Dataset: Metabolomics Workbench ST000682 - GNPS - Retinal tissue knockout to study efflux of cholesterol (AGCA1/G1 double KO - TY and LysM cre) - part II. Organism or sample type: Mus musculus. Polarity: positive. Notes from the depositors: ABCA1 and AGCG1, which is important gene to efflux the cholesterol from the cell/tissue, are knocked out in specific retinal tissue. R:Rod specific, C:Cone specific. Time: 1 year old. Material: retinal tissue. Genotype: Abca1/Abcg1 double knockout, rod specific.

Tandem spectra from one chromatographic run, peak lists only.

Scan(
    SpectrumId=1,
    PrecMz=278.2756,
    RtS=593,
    peakList={261.135: 59, 243.127: 37, 236.058: 31, 218.077: 72, 218.063: 39, 218.038: 44, 216.055: 31, 205.085: 29, 200.976: 30, 194.034: 226, 177.016: 37, 176.022: 999, 158.012: 383, 155.072: 34, 149.022: 455, 116.985: 43, 115.070: 41, 98.977: 92}
)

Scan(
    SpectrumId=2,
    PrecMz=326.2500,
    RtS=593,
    peakList={326.251: 78, 309.227: 719, 303.179: 94, 285.172: 167, 278.217: 68, 278.197: 84, 278.176: 138, 278.141: 63, 218.071: 137, 218.032: 64, 194.033: 371, 176.023: 999, 175.129: 136, 173.040: 64, 158.013: 184, 149.022: 242, 88.113: 157, 59.051: 194}
)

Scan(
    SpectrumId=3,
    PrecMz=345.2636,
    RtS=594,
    peakList={345.265: 94, 328.081: 272, 326.248: 223, 326.185: 83, 326.149: 67, 309.231: 999, 303.176: 156, 285.168: 365, 278.224: 64, 278.187: 65, 262.981: 180, 226.997: 61, 199.029: 107, 194.037: 92, 176.021: 253, 175.128: 67, 173.040: 135, 149.023: 60}
)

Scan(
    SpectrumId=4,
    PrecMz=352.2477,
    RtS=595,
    peakList={335.293: 11, 159.061: 15, 149.024: 21, 121.096: 13, 88.115: 23, 74.098: 999, 59.064: 37, 59.055: 30}
)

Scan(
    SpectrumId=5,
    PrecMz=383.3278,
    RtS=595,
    peakList={383.333: 726, 366.375: 43, 366.264: 999, 366.181: 32, 352.366: 106, 352.252: 14, 341.034: 14, 301.141: 680, 279.095: 105, 219.063: 51, 147.119: 21, 137.129: 15, 107.085: 16, 103.130: 17, 102.128: 18, 87.046: 13, 81.071: 16, 59.065: 31}
)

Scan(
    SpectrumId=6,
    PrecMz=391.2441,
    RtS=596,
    peakList={383.330: 52, 366.266: 45, 301.143: 40, 279.161: 96, 261.148: 19, 167.034: 182, 149.024: 999, 121.029: 15, 113.133: 30, 71.087: 40, 57.072: 22}
)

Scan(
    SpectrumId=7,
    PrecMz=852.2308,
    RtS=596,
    peakList={852.228: 123, 844.741: 999, 827.709: 76, 818.818: 58, 818.759: 155, 818.712: 284, 818.640: 55, 760.595: 52, 599.515: 96, 575.519: 56, 573.491: 234, 571.475: 124, 549.484: 74, 547.474: 318, 545.463: 78, 391.287: 289, 279.161: 71, 149.023: 226}
)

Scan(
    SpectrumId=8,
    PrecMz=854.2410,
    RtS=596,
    peakList={852.236: 164, 844.744: 999, 844.543: 60, 827.700: 67, 818.820: 64, 818.775: 69, 818.728: 259, 760.588: 64, 601.535: 66, 599.511: 103, 573.492: 232, 571.478: 100, 549.798: 103, 549.492: 78, 547.474: 351, 545.463: 63, 391.281: 258, 149.023: 124}
)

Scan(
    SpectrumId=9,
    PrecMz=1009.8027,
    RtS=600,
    peakList={1009.800: 384, 989.960: 18, 989.707: 999, 951.726: 14, 949.728: 20, 926.537: 12, 888.848: 13, 888.689: 260, 59.062: 15}
)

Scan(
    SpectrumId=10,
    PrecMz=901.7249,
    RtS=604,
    peakList={901.729: 999, 899.717: 414, 898.858: 5, 896.769: 173, 894.760: 30, 879.750: 23, 623.506: 8, 621.490: 9, 601.523: 12, 599.505: 34, 597.493: 10, 549.485: 7}
)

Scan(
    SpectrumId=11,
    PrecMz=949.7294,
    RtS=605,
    peakList={949.739: 999, 937.958: 10, 937.803: 269, 937.690: 34, 937.573: 48, 901.822: 16, 901.730: 763, 899.807: 12, 899.718: 76, 896.771: 24, 621.485: 11, 604.528: 13, 603.521: 14, 602.524: 21}
)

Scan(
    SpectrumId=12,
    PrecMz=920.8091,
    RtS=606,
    peakList={903.747: 113, 820.741: 999, 820.528: 31, 647.508: 146, 623.506: 112, 603.536: 26, 599.503: 235, 577.522: 60, 575.504: 686, 549.489: 257, 547.470: 244, 523.474: 129, 521.460: 89, 313.274: 54, 311.238: 33, 293.228: 19, 269.228: 19, 203.179: 19}
)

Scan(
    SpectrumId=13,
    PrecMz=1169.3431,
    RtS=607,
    peakList={1169.348: 548, 1128.920: 10, 1128.863: 43, 1128.708: 32, 1128.323: 999, 1111.302: 28, 925.731: 260, 920.772: 40, 891.283: 15, 891.246: 28, 503.112: 26, 429.092: 69, 359.031: 12, 355.073: 52, 299.062: 20, 239.097: 16, 59.064: 20}
)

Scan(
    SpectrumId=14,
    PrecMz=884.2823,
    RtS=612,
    peakList={884.286: 539, 872.774: 999, 855.747: 122, 837.739: 14, 613.892: 20, 612.885: 52, 611.877: 67, 601.520: 52, 599.502: 315, 581.836: 43, 580.828: 109, 579.824: 126, 578.818: 11, 577.521: 49, 575.504: 398, 573.490: 83}
)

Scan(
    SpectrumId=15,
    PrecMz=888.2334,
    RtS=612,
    peakList={884.780: 60, 884.739: 18, 884.543: 65, 884.283: 999, 872.774: 400, 855.744: 59, 615.893: 27, 614.903: 29, 613.895: 35, 612.883: 72, 611.880: 113, 599.506: 73, 583.843: 56, 582.839: 55, 581.837: 88, 580.831: 180, 579.827: 180, 575.504: 91}
)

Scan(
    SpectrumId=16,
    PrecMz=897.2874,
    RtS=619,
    peakList={897.290: 23, 848.774: 999, 831.742: 17, 822.758: 82, 603.533: 40, 577.522: 252, 575.506: 712, 551.504: 318, 549.489: 310, 239.239: 11}
)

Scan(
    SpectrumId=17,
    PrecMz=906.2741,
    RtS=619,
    peakList={906.276: 119, 898.790: 999, 898.694: 11, 881.765: 84, 848.773: 57, 625.520: 192, 599.506: 80, 577.522: 306, 575.508: 17, 551.501: 101, 339.295: 19, 313.272: 29, 287.237: 18, 269.226: 15, 203.182: 12}
)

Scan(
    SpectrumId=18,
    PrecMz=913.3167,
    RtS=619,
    peakList={913.323: 999, 906.753: 86, 906.691: 9, 906.276: 166, 898.789: 628, 881.763: 51, 848.771: 31, 625.519: 85, 613.895: 68, 612.890: 153, 611.882: 36, 610.873: 51, 609.864: 177, 608.859: 270, 607.852: 23, 599.509: 42, 577.517: 150, 551.502: 41}
)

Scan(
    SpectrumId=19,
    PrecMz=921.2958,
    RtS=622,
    peakList={921.308: 999, 918.369: 20, 874.788: 25, 633.861: 10, 632.856: 10, 617.903: 9, 616.902: 222, 615.900: 242, 614.897: 150, 613.894: 45, 612.884: 10, 611.876: 8, 601.522: 12, 577.522: 10, 575.506: 12}
)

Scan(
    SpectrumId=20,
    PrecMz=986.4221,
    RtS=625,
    peakList={986.414: 999, 981.790: 56, 981.610: 22, 981.263: 546, 958.375: 747, 939.276: 42, 923.312: 160, 922.311: 25, 921.294: 18, 610.869: 8, 88.113: 122, 86.073: 9}
)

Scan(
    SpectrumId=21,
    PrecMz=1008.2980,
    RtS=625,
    peakList={1008.290: 469, 986.720: 13, 986.420: 999, 981.804: 11, 981.381: 24, 981.265: 202, 964.296: 13, 958.374: 352, 939.286: 11, 926.333: 17, 923.310: 354, 922.294: 17, 654.888: 10}
)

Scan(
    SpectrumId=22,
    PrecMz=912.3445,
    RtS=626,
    peakList={909.300: 755, 905.760: 786, 613.889: 130, 612.885: 286, 611.879: 451, 610.873: 673, 609.868: 917, 608.862: 999, 607.854: 862, 606.845: 179, 605.846: 97, 604.836: 76}
)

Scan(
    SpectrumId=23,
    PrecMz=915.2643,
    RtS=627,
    peakList={912.321: 261, 614.896: 35, 613.893: 235, 612.887: 622, 611.880: 999, 610.874: 957, 609.868: 143, 608.864: 68, 607.857: 53}
)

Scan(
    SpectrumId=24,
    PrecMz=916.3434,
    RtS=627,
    peakList={916.339: 999, 913.416: 12, 614.894: 22, 613.892: 172, 612.886: 429, 611.880: 492, 610.875: 86, 609.868: 11}
)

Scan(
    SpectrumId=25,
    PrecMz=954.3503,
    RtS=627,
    peakList={954.352: 122, 916.343: 999, 916.260: 41, 614.896: 28, 613.891: 284, 612.889: 653, 611.881: 757, 610.872: 68}
)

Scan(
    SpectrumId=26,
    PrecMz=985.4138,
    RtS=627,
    peakList={985.410: 149, 954.921: 20, 954.836: 137, 954.783: 25, 954.744: 46, 954.680: 17, 954.536: 18, 954.352: 324, 953.859: 12, 916.337: 999, 865.545: 22, 614.894: 14, 613.891: 167, 612.884: 431, 611.881: 491, 610.875: 43, 607.565: 14, 88.114: 15}
)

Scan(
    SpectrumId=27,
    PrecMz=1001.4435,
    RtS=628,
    peakList={985.909: 29, 985.770: 754, 985.674: 33, 985.571: 53, 985.405: 404, 985.299: 48, 954.854: 78, 954.811: 111, 954.748: 45, 954.528: 32, 954.348: 370, 919.281: 42, 916.342: 999, 656.574: 82, 613.887: 119, 612.888: 386, 611.879: 463, 610.877: 44}
)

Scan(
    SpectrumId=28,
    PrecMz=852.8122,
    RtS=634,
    peakList={835.684: 15, 829.860: 13, 829.729: 999, 829.559: 19, 817.661: 16, 581.540: 52, 580.538: 40, 579.528: 435, 578.523: 361, 577.516: 101, 573.486: 22, 553.511: 212, 552.507: 203, 551.499: 129, 550.491: 44, 549.490: 12}
)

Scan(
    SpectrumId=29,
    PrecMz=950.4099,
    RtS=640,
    peakList={950.413: 999, 947.373: 9, 944.371: 25, 943.849: 194, 943.713: 8, 943.633: 7, 864.802: 96, 646.953: 38, 645.948: 437, 644.944: 35, 614.898: 19, 613.892: 202, 612.890: 16, 605.560: 7, 591.534: 12, 577.518: 10, 565.521: 10}
)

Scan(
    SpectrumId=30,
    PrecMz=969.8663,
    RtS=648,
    peakList={969.867: 97, 904.836: 999, 887.777: 11, 631.569: 95, 607.567: 45, 605.550: 455, 603.535: 361, 579.537: 66, 577.516: 58, 575.501: 12}
)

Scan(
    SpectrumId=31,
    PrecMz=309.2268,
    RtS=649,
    peakList={266.833: 195, 261.153: 257, 261.131: 999, 261.106: 192, 196.059: 167, 195.049: 388, 144.069: 48, 59.056: 290, 59.051: 268}
)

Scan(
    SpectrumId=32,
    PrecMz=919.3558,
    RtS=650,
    peakList={919.358: 249, 909.855: 999, 909.773: 30, 907.845: 234, 614.892: 127, 613.893: 55, 579.538: 76}
)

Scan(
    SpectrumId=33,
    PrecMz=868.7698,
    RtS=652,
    peakList={866.055: 40, 581.540: 999, 580.537: 986, 579.534: 591, 578.693: 16, 254.256: 19, 253.252: 22}
)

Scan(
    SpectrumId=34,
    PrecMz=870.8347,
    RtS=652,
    peakList={870.832: 523, 868.828: 154, 583.547: 116, 582.545: 184, 581.542: 999, 580.539: 824, 579.536: 258, 254.254: 16, 253.253: 15}
)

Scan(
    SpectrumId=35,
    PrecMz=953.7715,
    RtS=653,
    peakList={953.781: 848, 951.409: 19, 950.906: 326, 950.754: 147, 937.889: 818, 937.569: 10, 887.744: 459, 873.784: 22, 871.773: 999, 864.548: 14, 601.517: 17, 579.539: 54}
)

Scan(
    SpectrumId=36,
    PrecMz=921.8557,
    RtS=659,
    peakList={921.866: 166, 885.793: 999, 601.517: 12}
)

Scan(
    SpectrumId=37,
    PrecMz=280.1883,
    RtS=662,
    peakList={206.090: 168, 205.086: 60, 150.027: 995, 149.023: 999, 122.032: 41, 121.029: 55, 57.073: 11}
)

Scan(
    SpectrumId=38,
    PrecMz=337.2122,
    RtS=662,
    peakList={337.207: 18, 313.277: 27, 313.162: 31, 280.163: 93, 254.157: 11, 220.063: 16, 210.087: 27, 206.104: 25, 206.088: 46, 205.087: 49, 150.026: 504, 149.024: 610, 84.083: 12, 59.063: 999}
)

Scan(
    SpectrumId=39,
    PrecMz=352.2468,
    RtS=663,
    peakList={352.244: 146, 337.271: 15, 337.222: 92, 337.091: 12, 313.134: 13, 296.191: 21, 280.161: 56, 226.981: 11, 209.087: 13, 206.088: 43, 205.087: 42, 150.025: 233, 149.023: 288, 115.076: 19, 88.114: 22, 74.098: 999, 59.061: 25}
)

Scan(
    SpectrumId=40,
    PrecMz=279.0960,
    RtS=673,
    peakList={205.086: 165, 150.007: 13, 149.822: 42, 149.023: 999, 121.029: 105, 65.040: 13, 57.072: 24}
)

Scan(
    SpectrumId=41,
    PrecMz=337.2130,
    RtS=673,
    peakList={337.217: 81, 281.165: 100, 209.077: 11, 207.093: 112, 206.087: 33, 205.088: 39, 151.028: 572, 150.027: 521, 149.024: 755, 123.035: 20, 122.029: 21, 59.084: 11, 59.063: 999}
)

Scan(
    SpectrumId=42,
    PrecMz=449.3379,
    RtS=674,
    peakList={449.342: 68, 391.284: 200, 279.161: 50, 167.034: 67, 149.024: 999, 121.028: 22, 59.063: 186}
)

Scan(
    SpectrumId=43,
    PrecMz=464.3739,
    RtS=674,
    peakList={464.376: 47, 449.373: 17, 449.338: 232, 449.129: 15, 391.285: 307, 391.172: 11, 279.164: 89, 191.076: 15, 167.033: 76, 149.024: 999, 88.111: 13, 74.098: 163}
)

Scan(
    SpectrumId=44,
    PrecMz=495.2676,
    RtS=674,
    peakList={492.410: 222, 478.395: 999, 478.256: 18, 478.161: 18, 477.271: 36, 475.295: 18, 464.385: 68, 464.364: 22, 449.366: 42, 449.331: 139, 413.268: 282, 391.318: 16, 391.281: 110, 301.147: 14, 279.157: 24, 167.031: 16, 149.026: 40, 102.125: 15}
)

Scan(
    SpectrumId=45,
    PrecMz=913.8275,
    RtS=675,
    peakList={913.823: 587, 853.877: 19, 610.861: 26, 609.874: 36, 495.305: 39, 495.276: 32, 495.244: 22, 492.405: 283, 492.348: 29, 478.391: 999, 477.227: 24, 464.361: 19, 449.372: 35, 449.341: 131, 413.269: 396, 391.280: 156, 279.149: 20, 149.022: 22}
)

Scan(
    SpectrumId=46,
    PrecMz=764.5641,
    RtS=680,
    peakList={764.561: 436, 760.806: 31, 760.585: 999, 760.473: 69, 699.496: 356, 623.505: 86, 601.517: 89, 579.538: 180, 473.271: 19, 413.262: 50, 184.073: 155, 102.129: 14}
)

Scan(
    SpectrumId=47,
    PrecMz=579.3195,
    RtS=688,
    peakList={301.142: 999}
)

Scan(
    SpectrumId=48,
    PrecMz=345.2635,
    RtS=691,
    peakList={328.202: 96, 328.150: 55, 328.081: 742, 327.251: 108, 309.242: 158, 304.148: 53, 303.178: 399, 302.976: 62, 299.180: 57, 295.228: 68, 285.168: 999, 277.217: 121, 262.982: 718, 240.917: 74, 229.104: 101, 226.996: 188, 199.027: 198, 173.042: 226}
)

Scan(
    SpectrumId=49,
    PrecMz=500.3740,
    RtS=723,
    peakList={500.379: 999, 483.355: 432, 465.286: 31, 415.284: 16, 415.104: 25, 392.982: 9, 367.269: 9, 357.145: 22, 349.273: 13, 309.228: 11, 301.141: 10, 291.219: 22, 251.186: 11, 233.176: 42, 175.133: 78, 117.091: 12, 102.127: 12, 59.052: 33}
)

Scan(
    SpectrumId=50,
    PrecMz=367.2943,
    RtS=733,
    peakList={322.310: 23, 301.143: 17, 280.099: 12, 89.116: 370, 88.113: 999}
)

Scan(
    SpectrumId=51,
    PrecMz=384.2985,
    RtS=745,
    peakList={367.270: 371, 366.330: 13, 343.133: 38, 317.220: 22, 317.185: 189, 317.116: 511, 316.902: 12, 302.146: 999, 301.142: 127, 299.163: 13, 292.986: 26, 256.937: 13, 233.180: 24, 175.132: 55, 117.090: 19, 102.132: 14, 88.114: 24, 59.052: 62}
)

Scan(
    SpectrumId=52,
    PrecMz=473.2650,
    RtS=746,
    peakList={473.268: 867, 414.271: 33, 413.269: 102, 384.335: 999, 384.234: 73, 384.202: 23, 384.146: 56, 367.272: 383, 349.261: 16, 343.135: 20, 317.195: 25, 317.119: 129, 302.145: 779, 301.142: 146, 226.998: 21, 175.134: 23, 88.113: 21, 59.062: 261}
)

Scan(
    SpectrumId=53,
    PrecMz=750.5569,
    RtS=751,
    peakList={750.561: 46, 579.536: 185, 579.293: 173, 301.142: 999, 300.194: 12}
)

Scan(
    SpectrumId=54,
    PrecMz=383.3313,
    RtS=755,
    peakList={383.332: 785, 301.145: 277, 284.284: 12, 279.160: 60, 279.093: 20, 219.059: 14, 209.079: 63, 205.084: 161, 175.113: 16, 151.148: 12, 149.023: 999, 145.098: 17, 135.124: 12, 133.098: 11, 121.103: 14, 81.069: 39}
)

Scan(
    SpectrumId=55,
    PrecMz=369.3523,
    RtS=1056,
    peakList={369.354: 146, 279.160: 46, 279.095: 34, 219.058: 17, 209.083: 16, 205.087: 108, 175.148: 17, 161.135: 18, 149.131: 13, 149.023: 999, 147.116: 47, 135.116: 15, 133.101: 16, 121.027: 17}
)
